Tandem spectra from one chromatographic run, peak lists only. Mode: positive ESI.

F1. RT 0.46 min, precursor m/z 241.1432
# m/z;I(rel)
54.9450;57
56.9170;90
69.0201;55
81.0490;26
83.0310;100
85.0300;37
95.1190;25
100.1210;20
105.0191;42
106.9920;32
109.0660;33
110.9911;25
114.0630;23
121.0091;39
131.0081;21
137.0320;22
141.1200;19
162.9380;21
181.1501;20
185.0881;39
213.1790;35
223.1220;58

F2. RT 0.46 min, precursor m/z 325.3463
# m/z;I(rel)
54.9470;40
56.9511;100
58.9010;32
69.0010;98
71.0960;66
83.0290;70
86.0260;27
95.0440;28
97.0941;45
101.0701;37
107.1051;29
109.0051;30
111.0811;66
124.9071;41
149.0550;38
161.1500;22
163.1051;36
181.0161;23
207.0810;26
209.0060;25
233.1380;42
307.2341;40

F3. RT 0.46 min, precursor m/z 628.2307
# m/z;I(rel)
149.1280;23
197.0660;22
221.1570;39
223.0310;67
224.8930;85
226.1661;20
226.9850;59
228.9470;35
238.9500;33
240.0131;46
240.9891;100
297.0081;56
298.3291;19
299.1290;64
300.7731;30
315.0081;18
316.1840;19
355.2921;18
356.9240;39
370.6910;18
371.2430;22
373.0510;27

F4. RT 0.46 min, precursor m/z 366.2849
# m/z;I(rel)
56.9350;100
58.9670;61
80.9870;16
86.9540;12
98.9440;26
101.0310;84
111.0110;11
116.8950;13
137.0151;19
137.8560;9
142.0660;9
151.0470;13
157.0210;26
159.0551;16
167.9361;10
214.9470;11
251.7230;11
292.0620;9
330.2490;10
331.1981;19
348.3371;12
349.2411;12

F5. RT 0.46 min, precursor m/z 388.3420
# m/z;I(rel)
54.9030;4
56.9001;13
71.0610;22
90.9700;7
101.0490;31
110.9970;59
129.0400;100
146.9541;53
149.0280;4
221.9990;5
224.9380;5
226.1680;6
227.0080;15
228.1580;4
240.0530;3
257.1650;3
272.1350;3
284.9670;10
297.1571;4
301.1530;4
354.7850;5
371.2280;9

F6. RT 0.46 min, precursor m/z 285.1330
# m/z;I(rel)
54.9670;33
62.8990;44
68.8990;19
71.0250;29
84.9570;30
89.0940;33
99.0451;72
111.1050;15
125.0150;20
142.1050;64
142.9990;44
143.9321;90
159.9960;100
160.9420;25
169.9130;22
213.1310;20
215.9330;49
244.0270;15
267.0611;31
268.7740;16
269.0860;43
270.9060;20

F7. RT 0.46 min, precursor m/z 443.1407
# m/z;I(rel)
56.9810;7
71.0741;13
121.0880;5
139.1351;11
149.0211;2
167.0290;2
185.1050;25
203.0910;100
239.1050;3
240.0350;3
315.2191;3

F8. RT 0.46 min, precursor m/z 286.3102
# m/z;I(rel)
56.9930;100
71.0980;77
85.0491;43
86.0370;20
94.9940;20
97.0011;45
99.0320;37
111.0470;19
122.9660;27
144.1180;26
144.9970;62
153.1041;18
160.9641;47
162.9721;63
178.8860;18
198.0991;25
204.2401;25
216.8341;32
218.9221;41
219.2490;50
240.2770;28
251.2050;25

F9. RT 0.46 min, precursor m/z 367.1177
# m/z;I(rel)
56.9640;43
58.9820;77
70.9700;25
80.8870;13
84.9120;42
90.9931;29
100.9090;13
132.9290;14
175.0340;16
184.8370;17
226.0711;100
231.0921;10
234.8840;13
237.2931;16
244.1440;86
249.2991;12
253.3051;14
262.2620;14
265.9970;13
272.2700;13
311.3050;15
312.8440;10

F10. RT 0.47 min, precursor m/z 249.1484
# m/z;I(rel)
54.9110;9
56.9720;33
58.8900;28
69.0741;9
81.0810;14
92.9110;8
95.1090;19
105.1080;9
109.0370;16
115.0610;12
118.1150;57
121.0980;13
123.0530;12
133.1671;17
135.0650;11
136.9640;19
160.1290;23
161.0181;100
175.0651;16
189.2130;18
193.1030;97
230.9870;15

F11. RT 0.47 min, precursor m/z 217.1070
# m/z;I(rel)
77.0180;19
95.0620;100
104.9921;15
140.9590;32
161.1390;2
203.1240;2

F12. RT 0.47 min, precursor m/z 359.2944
# m/z;I(rel)
54.9740;3
80.9461;5
90.9401;4
97.0691;2
98.9871;100
99.9980;39
123.0390;3
162.9341;3
171.0970;3
176.9190;5
238.0151;6
269.1430;7
270.1300;12
324.9601;3
341.0730;2

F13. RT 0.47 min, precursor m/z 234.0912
# m/z;I(rel)
54.9501;13
57.0201;4
58.9380;7
68.9630;3
70.9950;9
83.0471;11
85.0921;4
88.9321;8
92.9490;6
101.1090;12
109.0661;3
111.0750;59
116.9710;4
128.9661;7
131.0260;6
147.0620;7
155.0181;70
173.0230;100
192.0000;3
199.0450;18
215.9811;7
217.0710;88

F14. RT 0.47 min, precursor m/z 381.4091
# m/z;I(rel)
57.0210;99
58.9030;22
71.0190;24
81.0510;53
83.1141;49
91.0730;23
98.8841;28
101.9641;23
112.9700;22
139.0110;22
170.8830;23
184.2171;32
194.9701;20
209.1050;25
233.8840;28
264.9780;43
292.1270;20
293.3210;33
314.7060;25
321.3910;29
335.0790;23
363.3620;100

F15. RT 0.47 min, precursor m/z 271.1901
# m/z;I(rel)
56.9420;100
69.0790;52
71.0020;45
81.1050;51
83.0790;41
87.9310;61
94.9830;67
97.1130;59
99.0350;30
107.1150;31
109.0220;35
121.0110;39
123.1440;47
135.0860;33
142.0240;77
145.0201;33
172.9901;35
200.9870;34
211.1150;40
214.9810;46
228.9160;34
253.1611;57

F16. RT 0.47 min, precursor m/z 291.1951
# m/z;I(rel)
57.0000;69
59.0080;24
71.0230;25
80.9030;24
83.1191;23
88.9321;52
92.8620;20
95.0290;46
96.9260;26
101.0630;27
107.0720;30
109.0011;38
120.9620;100
123.0500;47
147.0031;36
161.0080;37
163.0771;26
165.1320;24
175.0701;21
179.0351;20
196.9270;21
273.2410;44

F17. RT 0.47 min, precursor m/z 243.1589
# m/z;I(rel)
54.9061;100
56.9670;67
68.9820;23
81.0811;38
83.0110;20
84.8790;22
95.0701;35
97.0700;35
105.1440;28
107.0920;15
109.0710;22
113.0370;76
137.1680;15
145.0571;18
147.1521;30
149.0931;20
158.9430;51
169.1120;23
175.0751;20
184.9041;22
187.1520;37
225.1750;24

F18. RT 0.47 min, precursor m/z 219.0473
# m/z;I(rel)
57.0171;4
58.9380;2
69.0370;3
73.0981;100
74.9380;3
76.9690;3
91.0920;96
93.0560;2
95.0510;17
104.9880;5
107.1090;3
109.0910;3
123.1020;3
133.0201;3
137.0800;6
142.9411;7
161.0591;5
164.9890;2
175.1010;2
179.1281;4
193.1150;3
206.9690;4

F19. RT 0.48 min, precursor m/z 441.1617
# m/z;I(rel)
69.0310;3
98.9850;100
315.0061;3
352.0750;42

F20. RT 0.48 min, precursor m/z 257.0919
# m/z;I(rel)
54.9531;17
57.0111;74
70.9880;26
81.0941;20
83.0670;24
84.9880;20
91.1261;15
95.0650;23
97.0750;16
108.0990;100
109.0740;18
121.1361;17
121.9900;18
135.9160;36
142.1030;30
147.1080;15
156.8820;16
158.9990;23
171.1550;14
183.0290;20
197.1790;17
201.1100;17

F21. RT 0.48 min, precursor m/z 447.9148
# m/z;I(rel)
73.0470;12
91.0350;20
98.9981;100
133.0510;13
148.9540;15
150.0610;17
166.8800;11
209.0660;48
210.9460;29
224.1721;11
243.1280;11
315.7460;11
318.8300;23
320.9980;36
327.6971;15
360.2050;12
361.0160;20
361.8671;56
379.9370;12
413.0791;15
430.0300;11
430.9420;11

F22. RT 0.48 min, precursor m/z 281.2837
# m/z;I(rel)
54.9261;17
56.9780;63
66.9401;21
69.0210;23
73.0030;69
81.0420;15
82.9711;23
91.0530;49
97.0930;28
107.1440;17
111.0901;18
123.0801;39
135.0030;22
137.0280;17
148.9521;20
149.8980;36
150.9960;83
175.0630;26
221.2831;19
264.7410;28
265.0920;40
267.0730;100

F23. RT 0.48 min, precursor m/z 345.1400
# m/z;I(rel)
57.0040;6
70.8960;4
83.0021;4
86.0251;3
93.0461;4
98.9800;4
100.0961;6
105.0660;5
109.0531;6
163.0391;4
175.1721;3
189.1470;5
202.9760;5
204.0390;31
214.9460;6
222.0450;100
246.1650;3
257.0760;4
274.8781;5
285.0190;6
326.9510;6
327.9900;7

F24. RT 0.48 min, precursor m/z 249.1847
# m/z;I(rel)
54.9861;32
57.0050;55
58.9590;85
78.9700;84
80.9920;96
88.0700;77
101.0440;81
104.9910;37
114.0600;32
118.9800;49
149.1220;26
160.9891;28
161.9690;87
176.1520;42
182.1190;29
189.7840;28
194.0441;91
204.1690;50
205.9721;33
221.9530;100
231.9910;82
240.0621;41

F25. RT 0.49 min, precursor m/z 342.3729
# m/z;I(rel)
56.8960;22
72.9990;22
73.9830;8
82.9750;14
86.9511;7
90.9890;29
95.0541;9
97.0291;5
98.9941;100
99.9660;36
110.9620;15
131.0381;5
154.9900;5
156.8560;9
222.0570;6
226.0960;5
230.0780;5
238.9370;5
256.0041;5
283.0860;7
314.1840;5
325.7010;9

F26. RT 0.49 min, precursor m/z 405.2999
# m/z;I(rel)
57.0210;73
85.0770;37
99.0010;21
99.9720;17
149.0210;100
151.0951;19
223.1171;29
223.9830;39
225.0850;28
226.0431;49
226.9370;32
228.0621;34
241.1120;58
245.0391;18
296.1210;21
296.9670;17
298.1820;29
302.0260;51
316.2240;22
324.9190;20
358.9221;20
387.1890;62

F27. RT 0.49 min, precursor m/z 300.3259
# m/z;I(rel)
57.0451;100
68.9370;37
83.0891;17
86.1221;47
90.9830;26
96.9171;21
99.0361;23
107.0030;20
111.1481;22
120.9501;26
123.1650;41
133.0511;21
148.9030;23
199.2350;15
209.1171;17
238.8560;16
258.3070;19
281.9150;27
282.3240;48
283.1111;30
283.9110;19
284.2210;14

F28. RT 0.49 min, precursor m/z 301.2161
# m/z;I(rel)
68.9491;24
81.1150;29
83.0440;18
86.0550;15
95.0880;24
99.0820;31
109.0041;13
113.1200;27
124.8640;28
126.0230;34
159.2040;22
185.0010;27
198.8530;14
211.0810;18
216.0270;44
225.0901;26
241.2590;26
241.8530;88
254.7660;15
255.1660;50
260.0140;13
283.1040;100

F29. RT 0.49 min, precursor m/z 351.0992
# m/z;I(rel)
56.0000;7
57.0830;8
58.9640;29
101.0810;100
123.0630;6
133.1340;8
135.1230;6
138.9600;6
146.9881;8
148.0570;7
162.9390;7
178.9080;11
208.8020;10
210.0120;7
221.0351;8
227.9861;60
229.8780;7
249.0180;12
282.1480;8
282.8900;8
305.0531;15
321.2020;6

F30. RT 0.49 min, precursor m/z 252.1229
# m/z;I(rel)
56.8900;25
58.9660;100
59.9900;42
98.9460;7
100.9310;16
115.1250;14
121.0960;21
140.0080;9
141.0800;6
149.0890;16
149.9830;13
151.1050;7
152.0200;9
154.1390;8
176.1630;7
193.0661;7
196.2150;45
205.9520;13
207.9121;6
228.9870;18
234.0001;28
235.1000;67

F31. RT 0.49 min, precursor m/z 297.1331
# m/z;I(rel)
54.9651;50
56.9320;47
68.9820;22
70.9150;19
73.0611;39
73.9751;17
80.9200;14
83.9870;11
91.1140;25
91.9451;11
97.0900;22
99.0540;50
103.0060;15
111.0190;25
141.8181;14
226.0011;33
227.0360;52
228.0990;100
238.0230;32
245.1611;25
280.2991;15
281.8480;14

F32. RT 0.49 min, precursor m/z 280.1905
# m/z;I(rel)
57.0111;18
57.9270;9
59.0121;2
68.9530;2
86.9550;6
87.9251;3
113.0510;2
121.9490;3
148.9371;77
149.9100;100
164.9810;3
168.0200;3
196.0660;4
220.9661;2
238.0650;2

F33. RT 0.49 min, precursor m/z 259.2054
# m/z;I(rel)
54.9080;13
56.9720;19
71.0971;18
83.0101;17
86.0511;15
93.1020;16
98.8980;22
101.0770;18
104.9511;19
110.8870;14
128.8740;38
140.9490;13
147.0381;33
156.8580;13
158.9801;100
166.8110;16
175.0141;25
184.9480;12
213.0030;42
214.9600;62
217.1260;22
231.1060;13

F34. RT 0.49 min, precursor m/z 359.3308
# m/z;I(rel)
54.9221;7
55.9280;3
73.0090;2
91.1191;2
99.0181;100
100.0461;44
177.0611;3
226.1211;5
238.0260;3
269.1560;4
270.1731;13
341.0690;3

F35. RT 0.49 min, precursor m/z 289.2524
# m/z;I(rel)
56.9800;100
59.0150;50
69.0261;26
80.9900;18
95.0740;20
97.0780;24
104.9470;26
109.1030;30
121.1210;68
122.9650;20
134.9920;16
148.9831;12
151.0160;14
152.8560;10
161.0440;15
173.0350;14
197.0180;37
205.0951;15
231.2100;11
245.1721;29
255.1400;26
272.9561;23

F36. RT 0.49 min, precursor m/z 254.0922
# m/z;I(rel)
56.9080;82
71.0271;31
92.9590;59
94.9630;100
111.1090;44
140.9610;38
141.9320;32
145.0230;34
151.9461;51
153.1311;36
160.9901;80
163.0810;35
172.2171;53
179.9961;52
197.1661;54
198.0571;63
201.1300;42
209.0840;36
210.1821;66
211.9561;32
217.9911;34
236.1301;72

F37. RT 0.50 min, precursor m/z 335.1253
# m/z;I(rel)
57.0750;9
85.0790;19
95.1320;9
109.1100;13
111.1340;16
121.0430;45
144.8670;8
148.9710;100
150.9090;8
163.1360;9
190.8811;7
197.0680;7
202.0630;7
203.1901;12
225.0781;9
241.0190;15
271.9440;8
275.0591;13
278.9180;8
288.9720;13
291.0630;10
317.2691;21

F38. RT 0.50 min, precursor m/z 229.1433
# m/z;I(rel)
55.0160;13
57.0050;5
69.0760;29
73.0160;4
88.0271;5
93.0241;3
94.9970;7
97.0840;5
100.0701;100
100.8891;4
105.0470;5
108.0841;35
109.0910;4
110.9320;3
114.1441;16
115.0260;15
123.1460;4
141.1241;3
142.0080;3
151.0200;11
159.1710;3
210.8880;2

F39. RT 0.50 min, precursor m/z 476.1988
# m/z;I(rel)
149.0910;71
150.0071;58
167.0420;38
167.9780;25
168.9481;33
222.0490;52
222.9090;42
223.9780;48
225.0820;41
226.1100;54
226.8660;53
239.1160;26
240.0270;55
240.9930;28
242.0361;34
297.9561;61
300.0340;51
300.9701;53
302.1520;59
356.1000;47
371.1181;26
372.1761;100

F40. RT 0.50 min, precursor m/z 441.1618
# m/z;I(rel)
59.0120;7
99.0420;100
100.0600;19
100.9651;4
168.9150;5
175.8120;5
207.9681;4
234.2271;7
259.0991;4
263.9770;7
285.0941;6
301.1541;4
326.3061;8
327.7880;4
335.3360;12
339.6610;4
352.1100;4
353.1670;16
364.2191;6
379.6880;5
422.0480;5
424.0681;6

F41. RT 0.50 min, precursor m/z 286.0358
# m/z;I(rel)
55.0020;14
56.9200;100
59.8991;16
84.9211;48
85.9841;17
88.0691;21
125.0980;20
144.8710;42
149.1811;25
152.9131;18
160.8060;45
162.9430;23
216.9220;37
218.7550;29
219.0830;37
223.1631;17
244.8641;28
251.1731;27
263.0120;20
269.0460;28
270.0460;45
275.9361;15

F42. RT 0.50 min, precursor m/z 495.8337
# m/z;I(rel)
69.9710;12
125.0340;18
238.2770;11
276.9210;18
288.0811;18
288.8500;21
289.1610;12
300.0120;15
303.7460;12
322.7680;12
343.9040;18
361.1730;21
377.1211;29
392.9430;12
422.2931;39
427.9091;35
430.9450;15
434.2020;25
442.3500;12
452.4440;14
468.8610;14
478.9110;100

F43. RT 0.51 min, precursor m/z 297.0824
# m/z;I(rel)
56.9490;42
70.9411;17
71.9511;20
73.0591;68
74.0500;31
80.9980;15
82.9281;17
85.0800;20
89.0360;19
91.1190;26
93.0240;16
97.0240;44
99.0200;35
110.9520;15
133.0481;16
224.0690;19
226.1120;50
227.0250;53
227.8800;100
228.9971;16
229.8190;29
283.9661;42

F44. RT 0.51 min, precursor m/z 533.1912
# m/z;I(rel)
148.9941;28
149.9440;12
166.9620;31
221.0870;56
222.0520;44
225.0471;60
225.9461;24
226.9730;13
228.1000;9
239.0390;85
240.0930;100
282.9621;8
296.1880;22
298.7840;17
299.1301;20
300.0340;44
313.0010;8
356.0820;9
369.9621;12
381.0560;10
412.2391;8
435.3681;7

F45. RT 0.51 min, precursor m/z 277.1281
# m/z;I(rel)
56.9430;22
71.0901;9
80.9760;8
95.0270;7
98.9250;12
109.0700;7
123.0461;8
142.8430;8
148.9811;8
151.1300;8
157.0250;36
159.0231;29
165.1161;8
171.0050;13
175.0820;8
179.0781;10
202.9761;10
219.2710;9
220.8550;11
221.2110;11
235.1880;100
277.1260;70

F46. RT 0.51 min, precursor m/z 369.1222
# m/z;I(rel)
71.0201;9
73.0240;37
91.0040;100
101.0270;36
129.0270;55
130.0401;19
147.0150;85
148.0120;34
149.0121;11
149.9870;14
150.9921;8
167.9331;8
168.9520;9
269.8551;8
284.8400;15
285.1800;13
285.9840;75
299.2491;10
300.1770;12
302.0370;24
303.9680;26
356.0660;53

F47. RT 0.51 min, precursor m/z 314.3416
# m/z;I(rel)
54.9500;67
56.9771;5
69.0270;3
79.1151;3
80.9881;40
91.0390;100
92.0290;61
97.0270;2
99.0001;7
111.1411;3
149.0680;39
149.9951;31
153.0661;3
225.0141;84
226.0160;3

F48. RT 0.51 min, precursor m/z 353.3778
# m/z;I(rel)
54.9920;13
56.9590;96
68.9340;27
82.9710;28
84.9761;13
95.0030;19
97.0620;36
99.0931;100
100.0550;30
101.1350;14
111.0251;31
123.0191;29
137.1360;12
149.0370;17
174.9070;13
176.9730;11
196.9490;14
203.2360;15
251.1621;18
283.1221;19
293.1100;19
294.7880;16

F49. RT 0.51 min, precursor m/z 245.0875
# m/z;I(rel)
54.9950;37
69.0120;8
83.0690;32
84.0580;18
84.9291;8
85.8980;9
95.0620;17
98.9680;29
133.0581;16
140.0360;12
144.9610;33
159.0190;7
161.0160;55
162.9080;100
170.9650;17
175.1650;10
189.0031;11
199.0931;11
204.0641;19
217.0460;32
221.9831;29
227.0790;15

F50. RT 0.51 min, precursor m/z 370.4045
# m/z;I(rel)
56.9820;10
69.0630;3
72.9580;5
85.0580;5
91.0390;18
99.1220;9
101.0130;4
121.0410;5
126.9720;2
142.1261;3
148.9341;88
150.0140;52
166.9330;58
167.9630;39
225.2041;4
225.8731;4
282.0640;6
297.9440;4
298.2560;4
299.0020;31
300.1470;100
328.0510;23

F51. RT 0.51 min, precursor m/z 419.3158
# m/z;I(rel)
57.0850;25
57.9690;10
70.9370;25
84.8821;15
86.1230;11
123.1000;10
149.0541;21
149.8710;17
150.8630;6
162.9871;11
167.9160;8
169.1651;9
171.1290;100
172.0830;69
201.0860;6
279.8100;5
315.0650;6
341.3740;5
344.6670;5
361.0230;6
385.2290;9
403.1820;7

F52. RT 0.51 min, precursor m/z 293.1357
# m/z;I(rel)
56.9250;5
58.9051;13
68.8940;4
70.8900;4
97.0820;7
101.0590;100
101.9851;4
107.0840;3
123.1031;7
135.0101;6
147.0370;7
148.9711;15
163.1170;4
174.9270;3
207.1440;4
217.2221;3
219.0431;6
223.1160;3
237.2120;5
248.9960;3
257.2370;6
274.9070;5

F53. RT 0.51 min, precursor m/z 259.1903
# m/z;I(rel)
54.9051;34
56.8921;8
71.0980;8
84.9400;6
109.0671;9
110.9701;7
113.0180;100
114.9390;6
118.9681;8
122.9570;5
125.0420;10
125.8640;6
129.0491;6
137.0191;8
140.9571;8
160.0411;14
162.9900;5
190.0630;6
204.0570;13
215.8470;10
216.1580;7
241.9411;8

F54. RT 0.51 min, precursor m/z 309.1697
# m/z;I(rel)
56.9841;13
58.9621;100
68.9960;2
98.9681;2
101.0080;3
108.9990;2
113.0390;3
114.9770;2
117.1260;12
123.0390;8
137.0270;2
139.0661;2
291.2030;4

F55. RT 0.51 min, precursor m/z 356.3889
# m/z;I(rel)
56.9880;26
71.0050;15
72.9880;51
73.9280;10
83.0810;12
85.0140;16
91.0930;58
92.0931;17
113.9701;14
161.0580;12
176.9130;7
210.1620;11
227.0450;6
229.1850;8
249.0460;34
253.0880;12
254.1610;6
257.2320;6
270.1141;14
285.0370;28
285.9930;100
303.3020;14

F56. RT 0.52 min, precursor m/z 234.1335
# m/z;I(rel)
44.9270;24
55.0040;11
59.0640;4
68.8961;3
70.9760;6
82.9910;15
93.0840;6
95.0390;3
100.8620;13
111.0830;74
117.0470;5
122.1091;4
128.9480;15
146.9660;13
155.1040;89
165.1560;4
173.0600;100
192.0161;4
195.9790;4
199.0880;9
217.0460;92
234.1360;81

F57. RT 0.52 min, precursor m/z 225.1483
# m/z;I(rel)
54.8991;100
56.9660;5
69.0140;4
79.0041;12
81.0770;36
95.0850;4
99.0630;3
104.9751;38
109.0910;2
123.0320;3
146.9800;7
164.9761;2
197.1210;3
209.0250;2

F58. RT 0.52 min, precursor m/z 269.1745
# m/z;I(rel)
54.8980;33
56.9610;8
67.0471;2
69.0210;4
71.0070;4
81.0830;5
83.0430;4
99.0421;100
109.0701;3
111.0700;2
123.1580;2

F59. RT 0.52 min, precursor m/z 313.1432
# m/z;I(rel)
54.9151;63
55.9520;15
56.9630;24
71.0140;24
81.0240;34
82.0670;14
91.0151;100
92.0620;53
97.1030;18
105.0741;14
111.0041;7
139.0820;54
149.0670;75
149.9310;25
151.0990;19
159.0700;10
185.0350;17
203.0570;60
225.1920;16
225.9800;59
226.9960;19
269.0231;9

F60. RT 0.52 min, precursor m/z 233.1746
# m/z;I(rel)
54.9190;39
59.0360;93
69.0381;46
82.8820;61
92.9940;44
94.9071;80
104.9201;64
109.0900;72
119.0201;39
120.9730;43
122.9180;56
135.0811;100
137.0730;46
144.9400;45
159.1040;95
160.8850;33
163.0400;34
173.0410;48
204.9681;73
215.1090;82
217.1130;39
219.1500;45

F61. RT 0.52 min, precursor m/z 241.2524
# m/z;I(rel)
54.9710;63
56.9560;100
67.0650;39
68.9410;72
71.0380;28
82.9740;54
95.0140;39
97.0140;52
99.1030;32
104.9640;38
107.1111;30
109.1341;35
111.0680;54
114.0371;45
121.1240;39
123.0060;27
134.9801;26
139.1140;25
148.9991;33
195.0881;32
197.1080;35
223.1080;68

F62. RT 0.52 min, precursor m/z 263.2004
# m/z;I(rel)
56.9810;60
71.0881;30
84.9410;33
94.9170;28
109.0870;58
119.1220;34
121.0561;47
123.1371;60
133.0131;28
135.0970;74
147.0241;100
149.0811;25
161.0110;62
163.0490;74
189.0791;26
207.1860;27
217.0401;66
219.2271;38
221.0670;38
235.0290;38
240.2971;31
245.2591;43

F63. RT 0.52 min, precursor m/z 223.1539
# m/z;I(rel)
44.9230;3
56.9550;2
72.9901;12
74.0451;2
74.9490;3
91.0940;14
92.1020;2
92.9591;7
105.0210;2
107.0320;3
121.0291;3
123.1010;2
148.9751;100
163.0470;3
177.0121;9
209.0960;3

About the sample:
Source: Homo sapiens
Instrument: Orbitrap Eclipse
Material: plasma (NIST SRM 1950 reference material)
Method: MS/MS in quadrupole linear ion trap
Data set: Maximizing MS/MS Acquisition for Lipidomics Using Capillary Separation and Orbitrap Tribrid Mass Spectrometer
